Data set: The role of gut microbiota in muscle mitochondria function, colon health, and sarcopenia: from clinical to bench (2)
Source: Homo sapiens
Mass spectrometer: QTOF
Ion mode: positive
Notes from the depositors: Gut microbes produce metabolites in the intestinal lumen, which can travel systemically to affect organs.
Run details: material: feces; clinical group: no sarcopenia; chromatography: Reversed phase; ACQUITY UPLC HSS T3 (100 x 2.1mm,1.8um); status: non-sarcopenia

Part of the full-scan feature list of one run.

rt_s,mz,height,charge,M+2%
16,923.0,4.1e4,-,-
17,922.0,3.1e5,-,-
20,923.0,4.1e4,-,-
26,922.0,3.1e5,-,-
41,279.0,1.3e4,1,23
41,361.0,5.0e3,1,24
42,376.9,1.3e4,1,28
42,300.9,5.0e3,-,-
42,458.9,2.4e3,-,-
42,136.9,3.1e4,1,10
42,316.9,1.1e4,1,18
42,218.9,5.7e3,-,-
42,414.9,3.7e3,-,-
42,496.9,3.5e3,-,-
42,398.9,2.9e3,-,-
42,512.9,2.7e3,-,-
42,556.9,2.3e3,1,-
43,332.9,7.4e3,1,23
43,234.9,7.0e3,-,-
45,296.1,3.5e3,-,-
46,203.1,1.3e4,1,6
47,376.9,4.4e3,-,-
47,279.0,3.1e3,1,-
47,136.9,8.0e3,-,-
48,234.9,2.3e3,-,-
48,332.9,2.3e3,-,-
49,235.2,8.1e4,1,1
49,198.1,2.5e3,-,-
49,104.1,1.7e5,1,-
49,170.1,9.5e4,1,3
49,301.2,5.9e4,1,27
49,146.1,3.6e4,-,-
49,313.2,1.8e4,-,-
49,182.1,1.8e4,1,6
49,247.2,1.1e4,-,-
49,277.2,4.9e3,1,-
50,161.1,1.3e4,-,-
50,154.1,9.1e3,1,-
50,285.2,9.0e3,1,8
50,179.1,5.2e3,1,-
50,297.2,4.5e3,-,-
50,166.1,2.5e3,-,-
50,132.1,8.5e4,1,-
50,291.2,6.6e4,1,1
50,145.1,2.8e4,-,-
50,144.1,2.4e4,-,-
50,146.1,2.0e4,1,4
50,165.1,1.7e4,1,6
50,118.1,5.5e3,-,-
50,141.1,3.3e3,-,-
50,128.1,3.1e3,-,-
51,160.1,5.4e5,1,-
51,101.1,7.3e3,-,-
51,230.2,2.1e4,1,-
51,229.2,4.3e3,-,-
51,130.1,3.0e3,-,-
52,170.1,3.9e4,1,-
52,241.0,8.9e3,1,19
53,146.2,2.7e4,1,-
53,274.1,3.7e3,1,-
53,129.1,3.2e3,-,-
53,381.0,1.3e4,1,-
53,84.1,5.1e3,1,-
53,383.0,4.2e3,1,27
53,303.0,3.7e3,-,-
53,119.1,3.4e3,-,-
53,319.0,3.3e3,1,19
54,239.0,1.0e5,1,15
54,161.0,2.6e4,1,12
54,129.0,1.0e4,-,-
54,121.5,4.0e3,-,-
54,397.0,3.8e3,1,20
54,130.0,2.6e3,-,-
54,188.2,9.4e4,1,-
54,255.0,4.7e4,1,6
54,177.0,3.0e4,1,-
54,86.1,2.8e4,1,-
54,90.0,1.2e4,-,-
54,82.5,5.1e3,-,-
54,100.1,4.1e3,-,-
54,112.1,3.5e3,-,-
54,91.0,2.6e3,-,-
55,171.1,4.8e3,-,-
55,319.0,2.5e3,1,25
55,202.2,1.7e4,1,-
55,287.2,6.8e3,1,-
56,101.0,4.1e3,-,-
56,246.2,3.1e3,-,-
57,94.1,2.7e3,-,-
57,132.1,2.6e3,-,-
57,72.1,5.2e4,1,1
57,98.0,8.8e3,1,-
57,143.1,4.2e3,-,-
57,137.0,3.3e3,-,-
57,144.1,2.3e3,-,-
58,160.1,1.8e4,-,-
58,216.2,1.3e4,1,-
58,146.1,1.2e4,-,-
58,118.1,5.3e3,-,-
58,100.1,3.9e3,-,-
58,165.1,3.7e3,-,-
58,131.1,2.8e3,-,-
58,90.5,2.7e3,-,-
59,252.0,6.0e3,1,-
59,59.0,2.5e3,-,-
59,101.1,7.4e3,-,-
60,160.1,5.1e5,1,-
60,79.0,3.9e5,1,3
60,154.1,1.2e4,1,-
60,141.1,7.6e3,-,-
60,123.1,4.8e3,-,-
60,64.0,2.6e3,-,-
60,146.2,7.2e4,1,1
60,179.1,7.3e3,1,-
60,193.0,2.7e3,-,-
62,86.1,9.9e4,1,-
62,149.1,3.3e3,-,-
62,145.1,1.9e5,-,-
62,128.1,1.8e4,1,-
63,175.1,4.9e3,-,-
65,168.1,2.9e4,1,-
65,95.1,3.9e3,-,-
65,112.1,2.3e3,-,-
66,230.2,1.0e5,1,-
66,173.1,6.0e3,-,-
66,100.1,2.3e3,-,-
67,124.0,2.8e4,1,2
67,241.2,6.5e3,1,-
67,226.1,6.5e3,1,-
67,150.1,5.8e3,-,-
68,145.1,8.9e4,1,-
68,137.0,5.5e4,1,-
68,132.1,3.2e4,1,-
68,136.1,2.7e4,-,-
68,182.1,1.1e4,1,-
68,136.1,6.9e3,-,-
68,231.2,4.9e3,-,-
68,95.1,2.7e3,-,-
68,270.1,2.2e3,-,-
68,152.1,2.2e3,-,-
68,124.0,3.1e4,1,1
68,128.1,7.5e3,1,-
68,162.1,4.0e3,-,-
68,165.1,3.9e3,1,-
68,159.1,3.9e3,-,-
68,175.1,3.3e3,-,-
69,241.2,6.7e3,-,-
69,87.1,3.4e3,-,-
69,258.1,2.5e3,-,-
69,258.2,2.3e3,-,-
69,69.1,2.3e3,-,-
69,165.1,4.8e3,-,-
69,162.1,4.8e3,-,-
70,99.0,2.4e4,-,-
70,125.0,6.4e3,-,-
71,153.0,2.1e4,-,-
71,125.0,6.6e3,-,-
71,97.0,3.2e3,-,-
71,170.1,2.9e3,-,-
72,159.2,4.4e5,1,-
72,142.1,2.6e4,1,-
72,103.1,2.6e3,-,-
72,86.1,1.6e5,1,-
72,132.1,9.3e4,1,-
72,202.1,9.6e3,-,-
72,228.2,8.9e3,-,-
72,230.1,2.6e3,-,-
73,229.2,6.2e4,1,-
73,226.2,2.2e3,-,-
74,202.1,1.1e4,1,-
75,922.0,1.7e5,-,-
75,166.1,1.8e4,1,-
75,99.0,2.6e4,-,-
76,138.1,3.2e4,-,-
76,137.0,4.0e3,-,-
77,159.0,2.3e3,-,-
77,121.1,4.4e5,1,-
77,103.1,1.5e4,1,15
77,93.1,6.1e3,1,-
77,189.0,4.0e3,-,-
78,138.1,4.0e4,1,-
78,77.0,1.4e4,1,-
78,91.1,6.2e3,-,-
78,137.0,6.0e3,-,-
78,406.2,3.0e3,1,-
79,160.1,9.5e3,-,-
79,122.1,2.1e4,-,-
79,244.2,2.0e4,-,-
79,159.0,2.4e3,-,-
80,99.0,4.0e4,-,-
82,160.1,8.5e3,-,-
83,72.1,2.3e3,-,-
83,187.2,5.0e3,1,23
84,99.0,4.0e4,-,-
84,160.1,7.7e3,1,-
84,151.1,6.5e3,-,-
84,159.1,1.3e4,-,-
84,123.1,3.7e3,-,-
86,137.0,3.9e3,-,-
86,340.2,5.4e3,1,-
